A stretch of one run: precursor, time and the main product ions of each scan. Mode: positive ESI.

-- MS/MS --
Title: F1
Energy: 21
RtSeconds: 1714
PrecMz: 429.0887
ProductMz  rel. int.
89.936  18
98.984  25
163.058  15
203.086  100
326.795  18
359.029  54
429.089  77

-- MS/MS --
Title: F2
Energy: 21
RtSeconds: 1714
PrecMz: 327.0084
ProductMz  rel. int.
58.914  94
154.071  88
158.101  95
205.215  100
230.798  97
256.290  89
259.319  85
279.926  85
290.091  91

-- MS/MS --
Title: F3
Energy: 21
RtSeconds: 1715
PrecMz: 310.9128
ProductMz  rel. int.
189.958  38
199.976  43
207.186  100

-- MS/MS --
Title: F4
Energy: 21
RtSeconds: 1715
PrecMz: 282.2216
ProductMz  rel. int.
116.060  22
260.895  21
280.145  21
282.221  100

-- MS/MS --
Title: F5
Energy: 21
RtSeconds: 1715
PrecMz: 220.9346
ProductMz  rel. int.
56.061  36
69.017  36
90.977  100
101.076  45
133.864  36

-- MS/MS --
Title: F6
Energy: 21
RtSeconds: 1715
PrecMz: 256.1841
ProductMz  rel. int.
62.915  2
148.019  1
167.793  1
194.009  14
256.184  100

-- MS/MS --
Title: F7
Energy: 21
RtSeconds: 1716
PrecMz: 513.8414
ProductMz  rel. int.
88.979  17
134.077  16
136.953  17
155.075  18
185.798  18
202.078  100
318.314  19

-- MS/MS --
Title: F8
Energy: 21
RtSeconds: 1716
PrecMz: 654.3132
ProductMz  rel. int.
95.906  15
202.078  100
220.198  18
236.919  17
236.990  20
247.848  18
344.973  18
534.487  17
603.900  17

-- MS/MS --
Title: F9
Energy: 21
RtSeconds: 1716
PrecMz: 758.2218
ProductMz  rel. int.
149.045  6
167.055  5
184.073  2
202.078  16
210.882  2
221.084  7
225.043  4
228.765  2
239.095  9
281.035  2
281.050  13
285.009  3
299.062  37
323.851  2
341.018  4
344.976  3
355.070  15
359.029  20
415.036  13
429.088  15
503.108  11
758.221  100

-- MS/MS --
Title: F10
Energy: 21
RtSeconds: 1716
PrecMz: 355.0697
ProductMz  rel. int.
52.997  10
73.047  13
158.900  8
202.078  48
203.085  13
237.037  8
285.010  19
306.180  8
355.070  100

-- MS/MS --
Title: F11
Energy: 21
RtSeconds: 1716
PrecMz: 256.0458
ProductMz  rel. int.
83.923  7
98.062  6
194.009  50
202.078  35
203.085  8
222.052  7
256.046  100

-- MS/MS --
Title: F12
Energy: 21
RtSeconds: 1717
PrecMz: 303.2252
ProductMz  rel. int.
51.920  20
102.128  41
149.160  20
150.862  19
202.077  100

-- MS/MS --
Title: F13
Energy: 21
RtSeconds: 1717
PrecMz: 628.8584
ProductMz  rel. int.
89.036  24
91.874  24
97.071  25
129.986  25
158.964  37
180.947  30
202.078  100
203.084  24
477.197  28

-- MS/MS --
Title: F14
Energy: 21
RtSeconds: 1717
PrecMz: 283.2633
ProductMz  rel. int.
202.078  100
203.085  18
283.263  50

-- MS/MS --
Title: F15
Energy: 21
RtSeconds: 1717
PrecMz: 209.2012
ProductMz  rel. int.
69.022  2
94.918  2
122.002  2
133.132  2
147.974  2
149.023  3
202.077  12
209.201  100

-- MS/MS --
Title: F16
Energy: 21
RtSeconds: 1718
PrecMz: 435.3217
ProductMz  rel. int.
69.937  22
80.056  21
134.081  22
146.018  24
202.078  100
203.081  23
241.033  24
258.000  20
271.895  20
276.276  20
335.029  24
365.977  22
418.009  23

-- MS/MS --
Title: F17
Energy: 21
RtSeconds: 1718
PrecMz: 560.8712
ProductMz  rel. int.
64.091  20
79.039  21
202.078  100
203.085  44
233.854  23
298.297  21
354.787  18
365.668  18
415.807  18
420.441  21

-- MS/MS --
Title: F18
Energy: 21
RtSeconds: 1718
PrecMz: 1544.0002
ProductMz  rel. int.
202.078  100
232.537  35
431.054  29
915.668  30
1396.895  26
1403.411  28

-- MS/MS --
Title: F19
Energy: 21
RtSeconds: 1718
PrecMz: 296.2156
ProductMz  rel. int.
90.977  13
125.107  20
162.113  7
207.186  43
227.983  6
296.215  100

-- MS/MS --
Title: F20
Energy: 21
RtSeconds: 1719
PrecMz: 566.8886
ProductMz  rel. int.
91.964  82
147.110  92
244.083  85
346.197  100
364.344  82
528.682  79

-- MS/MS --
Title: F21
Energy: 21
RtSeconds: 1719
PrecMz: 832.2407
ProductMz  rel. int.
117.125  5
149.045  6
203.085  32
221.084  10
239.095  8
281.051  7
299.062  20
314.281  4
355.070  57
359.028  7
383.831  5
429.088  9
602.157  6
677.551  5
678.477  4
711.901  5
832.239  100

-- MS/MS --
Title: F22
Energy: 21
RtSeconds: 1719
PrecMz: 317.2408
ProductMz  rel. int.
64.000  13
102.128  56
203.085  100

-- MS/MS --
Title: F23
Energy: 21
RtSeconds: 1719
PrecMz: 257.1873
ProductMz  rel. int.
225.285  10
257.187  100

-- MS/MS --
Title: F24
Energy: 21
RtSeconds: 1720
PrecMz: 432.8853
ProductMz  rel. int.
73.918  91
147.838  94
199.858  91
264.858  93
273.198  100
292.306  83
392.025  97

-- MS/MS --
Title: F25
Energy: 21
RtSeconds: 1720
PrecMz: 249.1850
ProductMz  rel. int.
66.907  15
203.086  100
249.184  73

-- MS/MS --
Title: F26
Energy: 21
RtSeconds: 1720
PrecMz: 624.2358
ProductMz  rel. int.
102.890  29
246.303  26
295.103  48
330.273  27
353.687  27
355.918  25
624.235  100

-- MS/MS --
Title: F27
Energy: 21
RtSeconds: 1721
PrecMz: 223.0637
ProductMz  rel. int.
51.031  17
95.945  23
146.055  18
149.024  27
201.120  20
207.032  23
223.064  100

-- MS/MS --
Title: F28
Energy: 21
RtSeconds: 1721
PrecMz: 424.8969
ProductMz  rel. int.
51.080  16
78.955  16
158.964  58
203.085  100
279.904  16
335.256  15
424.896  39

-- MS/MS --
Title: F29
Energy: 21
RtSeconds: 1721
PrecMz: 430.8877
ProductMz  rel. int.
85.973  19
98.984  39
149.115  18
158.964  100
249.252  18
299.081  19
331.078  20
353.224  18

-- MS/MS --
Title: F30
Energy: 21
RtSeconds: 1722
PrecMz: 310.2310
ProductMz  rel. int.
125.107  36
207.185  77
224.193  18
238.995  18
265.035  19
285.811  19
295.931  23
302.719  23
310.231  100

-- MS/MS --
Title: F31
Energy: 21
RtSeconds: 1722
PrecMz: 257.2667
ProductMz  rel. int.
97.997  6
106.916  6
121.950  6
193.863  6
195.012  10
257.267  100

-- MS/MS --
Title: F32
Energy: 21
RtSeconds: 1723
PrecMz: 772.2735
ProductMz  rel. int.
348.983  36
400.044  44
402.097  40
772.273  100

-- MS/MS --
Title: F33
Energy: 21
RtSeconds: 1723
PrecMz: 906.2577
ProductMz  rel. int.
135.926  12
169.789  14
221.085  17
247.809  15
281.050  14
304.252  12
355.071  50
386.172  14
429.090  18
549.000  13
658.018  15
906.258  100

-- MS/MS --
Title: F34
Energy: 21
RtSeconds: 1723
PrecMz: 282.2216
ProductMz  rel. int.
83.986  14
90.976  28
108.926  16
124.913  16
138.053  17
202.067  29
282.221  100

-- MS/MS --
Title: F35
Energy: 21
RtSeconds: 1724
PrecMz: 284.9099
ProductMz  rel. int.
60.960  69
80.948  100
95.129  72
127.061  80

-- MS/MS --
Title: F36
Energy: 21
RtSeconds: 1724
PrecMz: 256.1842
ProductMz  rel. int.
70.014  1
108.022  2
194.009  12
194.789  2
229.809  2
249.889  1
256.184  100

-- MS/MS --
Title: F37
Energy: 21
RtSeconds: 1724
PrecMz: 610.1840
ProductMz  rel. int.
73.047  17
81.926  8
149.046  8
221.085  17
239.094  14
272.961  7
281.052  9
291.694  7
299.061  12
304.267  9
352.408  7
355.070  88
395.229  7
409.484  9
415.038  14
475.180  7
535.727  7
610.183  100

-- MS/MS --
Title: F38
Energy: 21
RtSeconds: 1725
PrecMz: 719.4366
ProductMz  rel. int.
83.147  88
166.282  81
176.648  91
201.831  82
207.456  100
226.142  84
233.437  79
639.680  90

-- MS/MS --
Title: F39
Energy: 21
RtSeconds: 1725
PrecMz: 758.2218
ProductMz  rel. int.
135.912  2
149.045  6
164.874  2
167.056  4
202.090  3
221.085  7
225.043  4
239.095  6
281.051  12
295.103  3
299.061  25
330.376  2
341.018  4
344.978  4
355.070  7
359.028  14
415.036  11
429.088  13
472.653  2
503.108  8
521.051  2
758.222  100

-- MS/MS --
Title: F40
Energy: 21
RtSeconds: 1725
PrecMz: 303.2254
ProductMz  rel. int.
60.950  21
102.128  50
103.136  23
130.017  18
179.969  18
203.086  100
227.794  21
268.877  21
277.773  19
285.983  19

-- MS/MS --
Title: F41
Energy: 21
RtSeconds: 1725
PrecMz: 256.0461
ProductMz  rel. int.
80.984  8
149.059  8
160.120  9
194.009  70
203.085  36
206.967  8
256.046  100

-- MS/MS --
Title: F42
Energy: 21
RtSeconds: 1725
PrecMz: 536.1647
ProductMz  rel. int.
66.960  34
102.133  32
138.839  37
202.881  38
242.945  33
299.060  74
536.166  100

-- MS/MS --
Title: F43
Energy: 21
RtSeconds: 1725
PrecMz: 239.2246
ProductMz  rel. int.
102.128  100
133.086  51

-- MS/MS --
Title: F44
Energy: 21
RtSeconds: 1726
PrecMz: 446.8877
ProductMz  rel. int.
50.986  19
66.073  20
87.003  17
88.016  24
119.162  17
142.930  20
170.835  17
203.086  100
232.935  19
307.244  20

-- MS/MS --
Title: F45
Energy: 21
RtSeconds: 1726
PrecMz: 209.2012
ProductMz  rel. int.
143.958  2
203.085  11
203.096  2
209.201  100

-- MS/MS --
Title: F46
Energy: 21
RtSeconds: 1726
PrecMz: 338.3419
ProductMz  rel. int.
61.955  8
203.085  45
237.090  9
338.342  100

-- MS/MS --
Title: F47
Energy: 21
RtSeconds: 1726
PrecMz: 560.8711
ProductMz  rel. int.
69.450  82
111.299  88
155.547  89
162.606  100
280.401  87
285.983  95
381.301  94

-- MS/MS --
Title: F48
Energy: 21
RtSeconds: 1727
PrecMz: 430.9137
ProductMz  rel. int.
158.964  100
203.004  24
416.466  26
427.156  22
428.843  25

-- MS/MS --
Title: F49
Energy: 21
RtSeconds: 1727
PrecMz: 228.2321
ProductMz  rel. int.
52.970  5
80.980  5
144.943  5
203.085  30
224.025  5
228.232  100

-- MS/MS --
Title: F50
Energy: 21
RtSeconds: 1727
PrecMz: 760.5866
ProductMz  rel. int.
149.045  39
184.074  23
203.085  100
221.085  28
225.043  19
239.096  28
281.051  34
282.051  24
299.062  75
300.064  19
301.060  25
342.019  21
355.071  24
356.071  22
359.029  35
361.025  20
417.035  29
429.088  18
430.088  24
503.109  21
505.105  27
760.584  28

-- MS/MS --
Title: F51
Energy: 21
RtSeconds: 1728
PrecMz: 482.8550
ProductMz  rel. int.
56.949  96
231.750  100
260.010  90
291.903  95
395.016  95
432.259  91

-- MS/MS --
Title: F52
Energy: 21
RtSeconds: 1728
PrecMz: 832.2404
ProductMz  rel. int.
90.080  5
112.004  4
125.119  4
203.085  22
221.085  9
238.747  4
239.095  8
281.051  6
299.062  19
343.123  5
355.070  40
359.029  9
373.081  5
415.034  4
571.132  5
832.241  100

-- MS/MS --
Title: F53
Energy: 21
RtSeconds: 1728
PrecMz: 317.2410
ProductMz  rel. int.
60.017  32
63.915  30
102.128  100
290.056  33

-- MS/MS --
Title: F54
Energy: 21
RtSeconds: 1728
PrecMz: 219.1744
ProductMz  rel. int.
67.976  7
90.929  6
203.085  45
219.174  100

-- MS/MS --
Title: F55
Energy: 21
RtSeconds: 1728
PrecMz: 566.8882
ProductMz  rel. int.
89.937  20
128.107  17
160.157  15
183.220  19
202.078  100
205.242  17
242.792  16
398.877  19
411.117  20
456.941  19

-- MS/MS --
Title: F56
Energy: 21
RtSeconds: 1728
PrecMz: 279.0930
ProductMz  rel. int.
53.074  7
57.070  19
80.948  12
101.977  7
134.970  6
149.023  100
167.034  30
202.078  34
220.752  8
223.075  9
279.093  75

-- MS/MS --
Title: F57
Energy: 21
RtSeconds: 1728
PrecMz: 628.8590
ProductMz  rel. int.
145.025  17
183.189  18
202.078  100
203.085  18
250.955  17
360.919  17

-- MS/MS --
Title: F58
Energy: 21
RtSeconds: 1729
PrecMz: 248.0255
ProductMz  rel. int.
71.932  13
88.921  12
89.934  13
103.992  15
174.973  33
202.078  89
248.026  100

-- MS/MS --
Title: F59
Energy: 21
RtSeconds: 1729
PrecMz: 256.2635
ProductMz  rel. int.
67.903  1
88.076  1
194.009  9
202.077  7
256.263  100

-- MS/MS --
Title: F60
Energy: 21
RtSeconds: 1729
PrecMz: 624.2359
ProductMz  rel. int.
65.912  20
70.099  19
180.074  21
202.078  100
221.084  39
239.095  25
284.868  20
290.346  19
295.104  29
567.770  19
624.235  41

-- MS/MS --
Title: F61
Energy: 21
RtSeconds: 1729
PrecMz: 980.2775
ProductMz  rel. int.
119.913  20
170.147  22
202.078  100
274.839  21
333.187  21
444.736  22
594.898  21
640.993  21
894.678  23
980.274  36

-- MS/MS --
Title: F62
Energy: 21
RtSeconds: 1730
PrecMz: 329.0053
ProductMz  rel. int.
98.915  22
98.984  25
117.989  24
126.130  26
137.174  21
202.078  100

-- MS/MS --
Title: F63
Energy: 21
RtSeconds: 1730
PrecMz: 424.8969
ProductMz  rel. int.
120.911  17
158.964  46
195.090  18
202.077  100
236.847  18
243.060  17
347.858  19
366.926  15
424.897  43

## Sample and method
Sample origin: Homo sapiens; human cytomegalovirus
Instrument: Thermo Orbitrap Exploris 240
Time: 72 hours post infection
Method: positive mode, reversed phase C18
Treatment: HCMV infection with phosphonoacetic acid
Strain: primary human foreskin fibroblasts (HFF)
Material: cultured primary fibroblast cells
Dose: 100 ug/mL
Study: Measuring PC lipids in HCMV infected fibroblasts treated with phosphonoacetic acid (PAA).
